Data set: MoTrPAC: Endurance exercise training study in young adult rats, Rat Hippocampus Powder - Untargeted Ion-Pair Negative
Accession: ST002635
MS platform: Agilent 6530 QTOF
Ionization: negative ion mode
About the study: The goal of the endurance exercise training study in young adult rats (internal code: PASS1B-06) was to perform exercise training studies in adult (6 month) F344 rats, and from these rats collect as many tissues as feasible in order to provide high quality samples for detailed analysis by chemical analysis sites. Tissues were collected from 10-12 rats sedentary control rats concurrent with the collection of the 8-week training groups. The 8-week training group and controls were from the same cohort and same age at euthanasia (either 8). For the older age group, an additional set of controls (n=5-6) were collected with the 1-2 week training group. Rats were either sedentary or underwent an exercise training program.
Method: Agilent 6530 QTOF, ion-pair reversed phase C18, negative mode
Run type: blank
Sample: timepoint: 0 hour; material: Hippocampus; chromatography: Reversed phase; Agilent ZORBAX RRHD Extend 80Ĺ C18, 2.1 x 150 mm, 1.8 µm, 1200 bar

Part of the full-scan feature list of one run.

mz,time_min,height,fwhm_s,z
476.964,2.08,1.7e3,91,-
634.946,2.08,1.3e3,43,-
920.951,2.08,1.1e3,43,-
896.935,2.08,1.0e3,14,-
721.964,2.08,9.2e2,7,-
726.980,2.08,9.2e2,14,-
810.914,2.08,6.6e2,10,-
460.910,2.08,6.5e2,8,-
942.917,2.08,6.3e2,11,-
708.877,2.10,1.4e3,9,-
630.881,2.10,1.0e3,25,-
735.931,2.10,8.7e2,32,-
775.904,2.10,8.3e2,10,-
791.017,2.10,7.6e2,15,-
799.942,2.10,6.1e2,8,-
744.990,2.11,1.5e3,58,-
740.944,2.11,1.5e3,66,-
512.933,2.13,1.0e3,37,-
528.904,2.13,9.4e2,21,-
832.917,2.13,8.3e2,25,-
788.879,2.13,7.2e2,21,-
146.966,2.13,6.7e2,11,-
468.885,2.13,6.1e2,12,-
778.923,2.15,1.5e3,34,-
898.925,2.15,1.3e3,27,-
760.952,2.15,1.1e3,43,-
650.849,2.15,9.2e2,12,-
559.970,2.15,9.0e2,19,-
554.967,2.15,8.0e2,6,-
817.933,2.15,7.1e2,9,-
782.930,2.15,6.8e2,7,-
374.927,2.15,6.4e2,9,-
908.880,2.16,9.2e2,5,-
637.884,2.16,6.3e2,20,-
608.905,2.18,1.5e3,18,-
756.940,2.18,1.5e3,11,-
618.918,2.18,1.4e3,48,-
59.015,2.18,1.0e3,18,-
938.919,2.18,9.9e2,18,-
884.974,2.18,9.1e2,27,-
852.896,2.18,8.1e2,7,-
860.989,2.20,1.6e3,26,-
564.985,2.20,1.5e3,20,-
709.020,2.20,1.3e3,30,-
954.948,2.20,9.5e2,23,-
866.880,2.20,7.6e2,9,-
762.964,2.21,1.6e3,17,-
804.970,2.21,1.3e3,32,-
612.906,2.21,1.2e3,15,-
758.940,2.21,9.7e2,12,-
699.923,2.21,9.3e2,10,-
858.916,2.21,9.1e2,13,-
867.011,2.21,9.1e2,8,-
617.917,2.21,9.0e2,35,-
551.031,2.21,8.0e2,13,-
800.882,2.21,7.9e2,13,-
914.929,2.21,7.9e2,26,-
472.968,2.21,7.6e2,8,-
714.888,2.23,1.7e3,55,1
660.941,2.23,1.2e3,11,-
822.940,2.23,1.1e3,46,-
641.963,2.23,1.0e3,7,-
560.965,2.23,9.9e2,14,-
752.897,2.23,9.7e2,6,-
962.960,2.23,7.4e2,6,-
552.884,2.25,1.6e3,67,-
632.888,2.25,1.6e3,50,-
608.907,2.25,1.6e3,8,-
594.936,2.25,1.3e3,56,-
776.907,2.25,1.2e3,25,-
630.868,2.25,1.2e3,15,-
872.945,2.25,1.1e3,40,-
796.897,2.25,1.1e3,4,-
854.922,2.25,1.1e3,5,-
820.954,2.25,1.0e3,13,-
695.916,2.25,9.1e2,20,-
832.818,2.25,8.1e2,8,-
854.967,2.25,7.6e2,17,-
552.949,2.25,7.4e2,14,-
826.989,2.25,7.3e2,9,-
842.954,2.25,6.8e2,9,-
675.948,2.25,6.7e2,9,-
994.829,2.25,6.3e2,8,-
840.949,2.25,6.0e2,12,-
798.955,2.26,1.7e3,33,-
772.912,2.26,1.6e3,45,-
690.911,2.26,1.5e3,52,-
818.928,2.26,1.2e3,19,-
718.876,2.26,1.2e3,20,-
890.912,2.26,1.1e3,15,-
732.840,2.26,9.6e2,18,-
434.950,2.26,9.6e2,31,-
772.967,2.26,9.2e2,5,-
530.917,2.26,9.2e2,14,-
652.835,2.26,7.8e2,12,-
797.959,2.26,7.8e2,11,-
892.849,2.26,7.3e2,9,-
378.903,2.28,1.3e3,20,-
578.934,2.28,1.2e3,11,-
880.958,2.28,1.1e3,8,-
